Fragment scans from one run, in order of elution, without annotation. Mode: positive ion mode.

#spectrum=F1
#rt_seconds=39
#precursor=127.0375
# m/z  intensidad [%]
84.959  47
108.041  8
110.056  5
113.017  10
114.041  7
127.039  100

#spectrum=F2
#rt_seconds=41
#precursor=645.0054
# m/z  intensidad [%]
215.023  32
293.903  28
332.959  35
430.756  33
456.905  34
463.724  42
475.883  57
486.813  32
492.358  39
513.535  41
518.718  35
574.512  42
641.476  30
645.011  100

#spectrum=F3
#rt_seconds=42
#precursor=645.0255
# m/z  intensidad [%]
222.969  46
353.973  54
399.233  50
404.978  67
441.840  50
474.957  48
485.008  100
513.261  52
518.013  50
530.477  48
537.826  50
559.738  54
565.463  83
569.022  91

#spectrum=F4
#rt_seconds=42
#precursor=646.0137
# m/z  intensidad [%]
334.879  5
348.868  7
375.745  5
438.366  5
450.783  6
453.154  5
454.016  6
494.979  6
526.397  6
561.489  6
566.453  5
589.319  5
643.859  12
644.011  100

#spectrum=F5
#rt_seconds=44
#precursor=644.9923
# m/z  intensidad [%]
299.022  87
319.851  66
412.858  89
435.360  74
436.994  74
449.488  89
499.880  63
514.057  100
517.079  66
561.785  71
599.734  74
618.905  66
621.057  63
641.503  74

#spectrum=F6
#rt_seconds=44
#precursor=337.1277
# m/z  intensidad [%]
170.998  59
191.025  88
209.114  76
238.888  94
250.936  88
260.950  56
267.055  79
290.886  71
295.742  65
315.898  100
321.176  85
330.917  76
330.956  62
333.004  59

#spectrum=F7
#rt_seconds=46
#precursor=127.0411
# m/z  intensidad [%]
82.064  9
84.045  6
84.958  88
85.963  10
97.007  8
102.971  22
120.981  7
127.038  100

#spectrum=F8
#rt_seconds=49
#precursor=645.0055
# m/z  intensidad [%]
233.999  26
247.928  24
396.399  28
417.746  27
454.366  31
464.831  27
519.197  31
521.165  43
550.238  27
551.492  23
564.255  27
578.539  23
579.119  40
645.010  100

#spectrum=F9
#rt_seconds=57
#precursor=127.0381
# m/z  intensidad [%]
81.032  11
84.960  100
102.969  20
108.043  5
127.040  83

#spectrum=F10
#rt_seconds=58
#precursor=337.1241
# m/z  intensidad [%]
101.983  68
127.155  84
129.987  92
192.887  87
205.014  66
206.925  97
218.976  76
261.035  82
275.977  87
292.911  100
311.178  84
314.170  74
316.992  92
332.216  68

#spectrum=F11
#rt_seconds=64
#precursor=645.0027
# m/z  intensidad [%]
273.999  68
295.320  70
338.918  57
340.226  64
342.891  59
438.823  59
543.062  57
548.902  68
550.843  68
571.069  59
584.160  100
590.208  61
603.030  61
642.171  64

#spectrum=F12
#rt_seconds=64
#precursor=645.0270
# m/z  intensidad [%]
327.818  31
407.026  36
408.960  41
410.027  29
416.505  32
431.328  29
479.172  46
520.997  26
565.464  39
569.083  30
590.513  55
642.870  35
643.114  28
645.021  100

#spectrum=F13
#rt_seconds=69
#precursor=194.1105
# m/z  intensidad [%]
107.050  28
129.945  30
131.004  30
135.039  100
170.973  34
171.050  34
175.077  39
178.081  38

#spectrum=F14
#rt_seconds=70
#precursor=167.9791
# m/z  intensidad [%]
84.959  100
86.949  7
102.970  5
107.086  6
110.026  5
112.990  5
123.078  7
125.991  5
143.995  16
149.010  7
160.058  8
162.006  23

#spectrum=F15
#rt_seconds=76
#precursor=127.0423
# m/z  intensidad [%]
84.959  100
98.998  9
102.971  17
108.046  15
109.031  11
110.004  8
116.001  9
120.983  7

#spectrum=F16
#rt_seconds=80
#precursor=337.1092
# m/z  intensidad [%]
190.016  68
201.049  57
227.043  76
237.027  57
242.956  84
264.975  59
279.914  57
280.127  97
281.100  65
284.955  78
299.946  100
311.976  76
313.957  76
331.220  70

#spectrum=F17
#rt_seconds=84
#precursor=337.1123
# m/z  intensidad [%]
143.001  76
195.022  49
200.143  51
207.014  68
208.977  49
209.981  63
218.998  61
237.001  76
260.914  54
266.292  66
270.985  90
279.048  68
317.208  100
333.973  61

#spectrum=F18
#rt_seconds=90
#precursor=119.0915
# m/z  intensidad [%]
96.993  100
115.003  20
116.005  37
119.090  80

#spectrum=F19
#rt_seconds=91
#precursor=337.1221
# m/z  intensidad [%]
136.919  57
171.963  50
173.951  76
175.077  48
228.944  39
237.962  54
238.898  43
256.889  100
262.849  63
283.103  52
284.922  39
310.913  46
328.409  52
332.227  80

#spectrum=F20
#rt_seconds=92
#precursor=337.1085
# m/z  intensidad [%]
167.023  5
185.034  6
201.028  4
224.944  8
250.922  6
266.908  5
279.936  7
291.929  7
303.044  6
314.071  4
332.223  5
337.107  100

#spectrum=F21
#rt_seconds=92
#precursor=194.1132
# m/z  intensidad [%]
89.058  16
92.934  6
126.065  6
128.023  8
133.101  6
135.045  6
136.047  8
150.012  8
165.100  10
169.976  9
169.998  6
170.989  9
171.968  11
194.116  100

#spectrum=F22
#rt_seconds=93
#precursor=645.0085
# m/z  intensidad [%]
328.989  57
362.073  87
392.028  53
422.463  68
454.434  53
459.140  51
469.863  68
497.735  92
498.047  62
525.179  49
528.972  60
550.990  60
566.338  57
567.292  100

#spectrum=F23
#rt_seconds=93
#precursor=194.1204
# m/z  intensidad [%]
105.028  80
135.044  100
145.047  50
169.945  41
170.965  31

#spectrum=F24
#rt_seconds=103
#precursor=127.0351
# m/z  intensidad [%]
84.959  100
85.965  17
102.969  19
102.989  7
114.042  4
127.038  79

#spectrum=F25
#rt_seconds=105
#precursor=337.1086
# m/z  intensidad [%]
99.988  4
163.007  4
177.009  5
220.054  5
237.906  5
250.922  4
264.935  5
285.100  5
294.925  4
295.938  7
313.211  4
321.218  4
327.883  6
337.104  100

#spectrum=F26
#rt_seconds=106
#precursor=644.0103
# m/z  intensidad [%]
183.930  10
333.151  10
349.778  9
401.848  9
456.729  11
459.088  9
464.095  9
534.279  13
546.873  10
578.115  10
585.066  9
602.031  11
632.084  10
644.015  100

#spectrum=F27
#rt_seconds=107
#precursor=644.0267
# m/z  intensidad [%]
167.038  70
273.109  64
344.975  100
354.420  84
362.997  61
394.817  59
476.891  64
527.863  64
564.594  80
579.509  66
585.007  80
585.966  64
602.026  68
640.944  61

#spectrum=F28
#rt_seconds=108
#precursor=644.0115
# m/z  intensidad [%]
288.839  8
293.239  7
396.907  8
404.897  8
450.483  7
454.988  8
510.065  8
518.098  10
520.866  9
574.471  11
584.125  11
597.829  8
641.506  9
644.011  100

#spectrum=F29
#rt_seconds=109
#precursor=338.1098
# m/z  intensidad [%]
80.947  34
140.065  29
179.147  36
182.032  30
206.918  28
268.898  28
276.910  44
279.956  33
291.062  30
294.008  30
295.144  28
309.911  41
331.222  100
332.216  42

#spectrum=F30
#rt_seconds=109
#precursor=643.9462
# m/z  intensidad [%]
244.925  62
320.786  75
336.368  69
396.834  60
424.730  71
449.890  81
467.057  56
504.006  54
510.161  71
551.083  54
562.828  54
573.004  54
616.637  54
622.063  100

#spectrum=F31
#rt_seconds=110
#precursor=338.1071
# m/z  intensidad [%]
169.031  35
202.033  32
221.997  35
230.838  30
244.961  49
251.242  45
280.968  68
291.915  35
291.959  42
296.987  35
327.877  42
335.022  42
335.952  39
338.110  100

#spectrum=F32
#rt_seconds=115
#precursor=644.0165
# m/z  intensidad [%]
291.963  8
471.419  8
494.997  9
524.968  7
531.473  7
547.925  9
551.251  8
553.208  8
562.209  12
573.350  8
589.613  7
602.989  12
603.038  7
644.010  100

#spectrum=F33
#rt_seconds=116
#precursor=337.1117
# m/z  intensidad [%]
102.072  78
191.069  68
215.034  61
215.074  88
231.103  78
249.958  90
289.058  73
290.952  68
306.903  68
316.902  61
328.939  80
331.212  90
335.139  100
335.204  63

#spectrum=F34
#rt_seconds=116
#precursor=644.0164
# m/z  intensidad [%]
346.997  43
351.875  41
390.371  45
414.916  55
479.946  53
521.327  59
532.860  49
545.222  47
559.045  39
590.735  45
593.209  43
602.033  94
610.327  43
641.018  100

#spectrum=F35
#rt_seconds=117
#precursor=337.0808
# m/z  intensidad [%]
81.054  43
203.963  43
219.022  83
222.123  39
242.948  74
270.850  48
286.870  39
293.108  52
294.071  100
298.353  65
311.049  54
313.354  43
322.081  43
334.854  50

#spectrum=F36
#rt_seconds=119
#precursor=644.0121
# m/z  intensidad [%]
361.829  7
403.002  11
416.881  7
438.317  10
459.026  7
533.834  7
545.954  7
562.211  6
574.758  7
590.766  7
602.028  11
640.997  8
641.159  8
644.010  100

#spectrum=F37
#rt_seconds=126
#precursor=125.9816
# m/z  intensidad [%]
84.043  5
84.959  100
86.966  5
102.972  16
107.916  4
108.063  5
120.041  6
120.979  6
125.983  8

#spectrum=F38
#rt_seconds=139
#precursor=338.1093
# m/z  intensidad [%]
140.065  32
182.096  36
196.855  30
220.022  39
224.937  45
243.926  45
285.271  48
286.884  77
290.024  35
322.942  38
330.905  27
334.013  41
336.068  30
338.105  100

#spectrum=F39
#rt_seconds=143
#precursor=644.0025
# m/z  intensidad [%]
83.017  83
288.927  92
309.923  83
334.855  97
471.417  100
471.831  81
480.980  89
506.955  100
509.972  100
533.046  78
576.515  78
582.967  78
640.994  100
641.507  89

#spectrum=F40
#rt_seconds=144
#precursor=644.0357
# m/z  intensidad [%]
147.113  74
192.895  59
249.056  61
264.908  54
350.882  61
362.839  59
375.884  57
388.770  67
435.158  89
439.016  54
461.915  59
577.543  63
622.038  52
640.987  100

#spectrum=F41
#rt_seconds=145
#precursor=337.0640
# m/z  intensidad [%]
180.894  100
236.905  63
246.996  66
250.931  69
267.921  97
270.974  63
287.982  91
290.972  81
306.928  91
312.984  75
316.095  72
317.006  94
317.171  69
331.220  75

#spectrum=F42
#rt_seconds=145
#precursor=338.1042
# m/z  intensidad [%]
129.101  57
154.013  67
179.071  65
185.982  100
190.975  52
191.022  52
191.051  67
238.010  52
241.005  65
242.934  78
252.931  52
270.914  57
306.949  88
334.838  55

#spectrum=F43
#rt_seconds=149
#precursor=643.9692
# m/z  intensidad [%]
197.012  52
319.655  54
332.939  69
355.195  58
468.870  62
478.845  65
478.897  67
512.250  62
525.559  75
549.514  100
552.179  75
561.275  62
569.448  67
583.005  52

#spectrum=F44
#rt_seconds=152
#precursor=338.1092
# m/z  intensidad [%]
118.110  30
127.040  29
132.996  21
135.012  25
241.129  24
254.977  32
271.873  27
279.139  29
291.932  19
316.776  19
332.216  19
332.891  19
333.891  23
338.105  100

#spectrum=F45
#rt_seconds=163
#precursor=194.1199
# m/z  intensidad [%]
84.960  5
117.997  5
135.042  51
153.942  7
154.921  5
161.035  12
170.978  6
174.029  10
176.036  9
177.019  6
180.974  8
181.962  8
187.004  6
194.120  100

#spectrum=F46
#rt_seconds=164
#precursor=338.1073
# m/z  intensidad [%]
84.963  38
113.035  38
177.907  33
230.923  24
239.939  30
275.097  37
289.086  33
289.126  29
313.202  26
316.895  29
317.941  29
331.212  47
336.195  27
338.106  100

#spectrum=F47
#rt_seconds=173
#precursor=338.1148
# m/z  intensidad [%]
111.121  79
135.118  97
140.002  74
176.058  82
190.025  74
209.955  82
235.010  59
236.960  59
247.022  94
257.844  65
259.049  65
296.954  62
310.963  100
320.390  85

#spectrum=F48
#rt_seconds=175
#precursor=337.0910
# m/z  intensidad [%]
84.961  60
138.097  58
182.997  37
186.976  55
198.941  42
221.015  40
234.106  47
293.940  45
295.967  53
308.283  60
312.954  47
320.905  45
331.162  44
331.219  100

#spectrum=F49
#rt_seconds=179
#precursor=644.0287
# m/z  intensidad [%]
401.123  7
441.002  8
448.808  7
454.700  6
467.462  10
483.559  8
485.754  8
498.175  6
531.943  7
550.276  9
568.819  9
580.072  7
602.011  9
644.019  100

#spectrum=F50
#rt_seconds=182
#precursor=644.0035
# m/z  intensidad [%]
193.004  10
238.865  12
334.885  8
393.927  10
394.458  13
415.961  11
446.775  9
498.947  8
565.393  8
597.037  9
609.316  9
623.972  10
641.008  13
644.008  100

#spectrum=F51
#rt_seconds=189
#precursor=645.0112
# m/z  intensidad [%]
251.921  24
273.993  24
354.850  27
358.833  28
377.699  26
424.514  24
464.191  33
515.476  29
528.962  31
566.901  28
591.192  29
635.136  33
642.839  34
645.007  100

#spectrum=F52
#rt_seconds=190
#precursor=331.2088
# m/z  intensidad [%]
172.889  8
178.980  7
181.119  6
201.126  6
227.003  6
254.819  11
255.905  10
290.952  10
292.146  8
305.208  9
320.025  15
329.189  13
329.232  8
331.211  100

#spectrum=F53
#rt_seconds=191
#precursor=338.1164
# m/z  intensidad [%]
81.066  100
99.046  69
154.089  100
156.079  71
174.036  74
175.029  74
274.935  66
277.100  69
282.952  71
286.099  69
287.056  66
304.872  74
314.912  94
317.925  71

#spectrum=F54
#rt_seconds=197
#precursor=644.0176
# m/z  intensidad [%]
120.072  9
136.014  10
200.101  11
272.948  9
273.013  10
439.076  11
481.497  12
513.918  14
515.033  11
528.591  10
575.587  11
578.523  10
633.816  11
644.010  100

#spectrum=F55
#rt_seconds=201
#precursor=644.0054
# m/z  intensidad [%]
215.039  10
278.897  10
288.949  8
395.928  11
409.045  10
486.420  8
486.819  9
499.178  9
507.405  9
543.623  10
581.640  10
622.188  12
639.286  10
644.006  100

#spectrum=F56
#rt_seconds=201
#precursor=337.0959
# m/z  intensidad [%]
100.108  83
119.011  55
145.966  58
172.952  73
204.873  55
214.925  58
242.969  75
254.946  73
259.162  70
268.025  60
268.928  58
279.136  88
293.164  60
330.140  100

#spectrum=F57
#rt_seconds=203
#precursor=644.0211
# m/z  intensidad [%]
127.090  61
173.070  61
208.974  63
299.059  63
337.109  59
372.871  87
492.495  100
512.600  78
558.479  63
583.004  63
613.558  76
624.191  61
637.690  61
640.981  65

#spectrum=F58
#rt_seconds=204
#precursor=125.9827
# m/z  intensidad [%]
84.959  100
102.969  19
111.994  6
117.998  5
120.977  14

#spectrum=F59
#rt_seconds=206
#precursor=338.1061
# m/z  intensidad [%]
135.003  26
139.077  24
161.037  43
170.986  24
197.011  26
218.945  37
221.852  25
263.005  36
294.120  25
295.880  36
297.938  25
313.219  28
316.018  31
338.110  100

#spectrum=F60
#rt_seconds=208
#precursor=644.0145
# m/z  intensidad [%]
177.105  6
224.944  6
344.254  6
370.445  8
381.060  7
389.406  9
419.821  9
455.960  7
466.949  6
534.920  7
561.456  10
594.559  7
641.006  16
644.010  100

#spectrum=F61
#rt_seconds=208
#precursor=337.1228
# m/z  intensidad [%]
122.098  68
145.016  49
170.011  66
170.964  59
203.012  54
242.098  68
260.962  88
271.098  46
275.939  59
289.020  49
311.192  63
315.887  41
319.736  54
331.221  100

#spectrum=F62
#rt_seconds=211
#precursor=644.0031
# m/z  intensidad [%]
209.037  8
238.906  11
253.052  8
292.896  8
345.916  9
352.193  9
476.377  8
526.045  8
530.035  9
546.389  8
561.500  8
574.031  8
624.883  9
644.009  100

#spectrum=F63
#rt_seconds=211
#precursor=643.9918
# m/z  intensidad [%]
80.949  65
448.157  63
495.999  61
510.926  100
538.991  72
551.191  91
553.426  87
579.971  74
584.983  72
592.033  59
637.822  70
639.012  70
640.977  91
641.540  67

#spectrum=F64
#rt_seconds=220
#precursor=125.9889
# m/z  intensidad [%]
84.935  5
84.959  100
102.970  27
120.977  10
125.988  5

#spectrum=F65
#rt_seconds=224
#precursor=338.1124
# m/z  intensidad [%]
84.082  39
121.101  40
148.107  43
215.959  40
258.969  49
268.029  28
271.086  29
277.990  47
304.669  35
304.988  31
313.143  33
331.953  41
332.928  32
338.114  100

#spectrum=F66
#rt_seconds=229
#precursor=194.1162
# m/z  intensidad [%]
105.063  6
135.045  40
137.023  8
139.072  7
152.030  6
152.966  7
171.010  8
174.017  14
177.028  11
187.997  9
190.117  9
190.986  6
194.120  100

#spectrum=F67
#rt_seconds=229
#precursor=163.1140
# m/z  intensidad [%]
84.959  100
102.971  32
128.023  40
128.050  66
129.043  48
131.054  44
137.000  47
140.055  68
148.032  45
149.068  40
151.069  71
160.072  84

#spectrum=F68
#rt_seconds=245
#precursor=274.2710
# m/z  intensidad [%]
99.990  7
176.941  10
179.008  7
181.160  8
191.030  12
193.227  9
211.986  7
220.008  10
230.003  9
230.252  9
236.031  7
247.999  9
270.043  13
274.273  100

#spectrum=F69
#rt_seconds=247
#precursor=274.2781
# m/z  intensidad [%]
113.029  7
146.997  6
180.005  8
196.947  9
197.009  9
208.987  6
212.942  6
219.940  6
230.001  7
230.246  6
257.263  10
265.967  7
271.098  9
274.275  100

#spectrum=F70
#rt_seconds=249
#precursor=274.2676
# m/z  intensidad [%]
81.070  35
97.012  33
99.987  49
106.083  46
117.997  42
174.939  38
181.009  37
198.100  34
210.952  33
229.992  35
250.974  48
251.976  43
252.845  46
256.267  100

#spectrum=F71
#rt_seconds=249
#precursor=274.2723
# m/z  intensidad [%]
99.984  14
127.991  5
170.103  7
206.978  5
223.098  6
230.077  9
230.157  5
233.982  4
244.084  6
248.006  9
252.073  4
255.888  8
256.268  5
274.274  100

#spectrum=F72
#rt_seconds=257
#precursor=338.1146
# m/z  intensidad [%]
86.029  32
99.991  30
151.039  26
202.910  27
208.085  35
254.967  30
275.895  35
279.072  51
291.898  33
316.900  30
327.973  28
331.219  37
333.108  41
338.112  100

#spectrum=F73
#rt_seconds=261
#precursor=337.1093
# m/z  intensidad [%]
105.029  6
123.116  10
143.171  9
162.012  5
187.114  7
192.937  5
207.100  8
255.143  6
277.143  8
304.924  6
307.978  5
331.218  8
333.022  7
337.106  100

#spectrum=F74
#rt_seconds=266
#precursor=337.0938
# m/z  intensidad [%]
102.054  61
161.002  52
173.084  57
194.039  75
219.122  61
275.972  55
294.925  68
305.009  75
311.955  61
314.224  100
317.998  64
323.879  61
331.214  64
335.335  52

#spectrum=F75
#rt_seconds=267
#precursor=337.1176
# m/z  intensidad [%]
113.069  60
127.020  71
208.994  56
236.912  53
244.997  56
250.118  100
256.876  44
265.134  71
285.067  42
311.060  53
313.180  47
313.891  56
331.218  44
335.148  47

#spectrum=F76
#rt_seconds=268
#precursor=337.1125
# m/z  intensidad [%]
86.098  94
125.938  82
163.043  76
170.078  88
207.005  79
228.908  97
246.020  79
266.963  79
292.989  88
296.714  88
307.011  76
311.011  88
312.971  100
314.906  76

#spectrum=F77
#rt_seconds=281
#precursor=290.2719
# m/z  intensidad [%]
127.020  6
177.094  6
181.010  8
186.948  7
188.917  7
238.015  8
238.995  6
241.099  6
242.203  7
242.250  18
244.010  6
252.150  9
288.110  6
290.270  100

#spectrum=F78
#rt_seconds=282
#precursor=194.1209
# m/z  intensidad [%]
98.983  9
106.109  9
107.046  6
125.083  7
135.041  22
136.007  7
141.998  7
151.978  11
163.063  7
164.990  11
170.962  16
177.018  7
182.034  10
194.120  100

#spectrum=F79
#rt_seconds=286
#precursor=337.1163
# m/z  intensidad [%]
159.008  51
175.950  63
177.009  59
203.043  44
217.107  56
239.005  76
255.208  44
260.041  51
272.014  63
278.116  51
284.020  85
289.872  54
312.919  49
335.192  100

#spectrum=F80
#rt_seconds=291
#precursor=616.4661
# m/z  intensidad [%]
175.129  45
185.945  42
210.921  50
212.918  61
243.939  62
245.940  100
267.944  60
274.943  50
285.951  45
291.213  43
413.969  47
475.993  83
540.015  62
616.457  88

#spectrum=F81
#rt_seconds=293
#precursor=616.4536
# m/z  intensidad [%]
185.951  43
204.976  33
243.936  42
245.938  35
247.933  50
274.102  32
290.928  41
329.954  38
391.974  46
413.977  71
415.977  39
455.984  50
475.971  42
540.012  100

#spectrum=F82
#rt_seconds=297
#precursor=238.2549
# m/z  intensidad [%]
90.977  5
99.987  7
144.094  6
159.008  5
180.079  7
186.027  7
191.028  12
192.919  6
214.871  7
215.924  6
216.054  6
228.107  12
234.987  5
238.253  100

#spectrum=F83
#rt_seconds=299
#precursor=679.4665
# m/z  intensidad [%]
115.955  89
154.943  58
249.076  58
349.052  71
353.882  91
356.879  73
453.703  60
471.004  62
491.280  62
497.232  89
538.038  67
585.660  100
623.510  73
662.560  78

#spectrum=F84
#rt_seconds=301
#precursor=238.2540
# m/z  intensidad [%]
133.967  5
172.104  6
183.958  6
185.929  5
189.006  6
195.046  5
198.108  8
206.093  8
206.960  9
215.021  6
217.073  7
228.914  8
233.930  10
238.254  100

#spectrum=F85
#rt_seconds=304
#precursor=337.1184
# m/z  intensidad [%]
105.029  68
118.000  75
183.085  57
185.957  64
188.984  100
211.095  64
236.934  68
240.938  91
250.894  59
258.916  59
278.132  86
299.085  66
302.097  57
335.177  55

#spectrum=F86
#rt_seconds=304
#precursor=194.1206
# m/z  intensidad [%]
135.043  18
149.037  7
150.029  8
158.995  6
167.050  6
167.067  13
170.965  5
182.036  10
190.112  6
194.118  100

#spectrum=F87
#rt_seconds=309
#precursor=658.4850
# m/z  intensidad [%]
115.076  10
117.090  100
135.098  10
173.120  11
175.132  86
178.896  11
233.181  24
291.217  14
340.214  11
349.256  23
391.432  11
433.312  13
612.019  12
626.923  11

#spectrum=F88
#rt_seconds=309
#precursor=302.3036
# m/z  intensidad [%]
154.937  51
172.016  71
181.003  66
196.067  51
215.929  51
236.871  60
243.137  74
244.982  54
257.044  57
257.871  54
260.119  100
272.095  89
287.915  69
289.047  74

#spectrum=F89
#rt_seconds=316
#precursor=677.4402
# m/z  intensidad [%]
243.003  8
282.888  9
323.856  10
400.030  8
432.985  10
484.709  10
535.566  15
538.519  10
546.430  9
547.093  7
551.984  8
639.505  9
674.492  19
677.447  100

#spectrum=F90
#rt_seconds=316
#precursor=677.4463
# m/z  intensidad [%]
342.244  6
359.438  8
462.788  7
504.066  7
540.940  6
589.007  7
593.980  6
612.911  7
628.642  7
633.029  6
641.032  6
642.761  6
651.590  6
677.444  100

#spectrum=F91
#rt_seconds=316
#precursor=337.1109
# m/z  intensidad [%]
123.116  7
132.997  7
176.935  8
189.010  5
195.028  11
240.927  6
271.128  6
292.853  5
295.039  6
308.110  5
313.286  10
331.218  11
335.237  7
337.106  100

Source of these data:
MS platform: impact
This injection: run type: blank; method: C18 reverse phase, ESI positive, Maxis Impact HD
Dataset: Malawi Legume Study
Keywords: Stool, metabolomics
Repository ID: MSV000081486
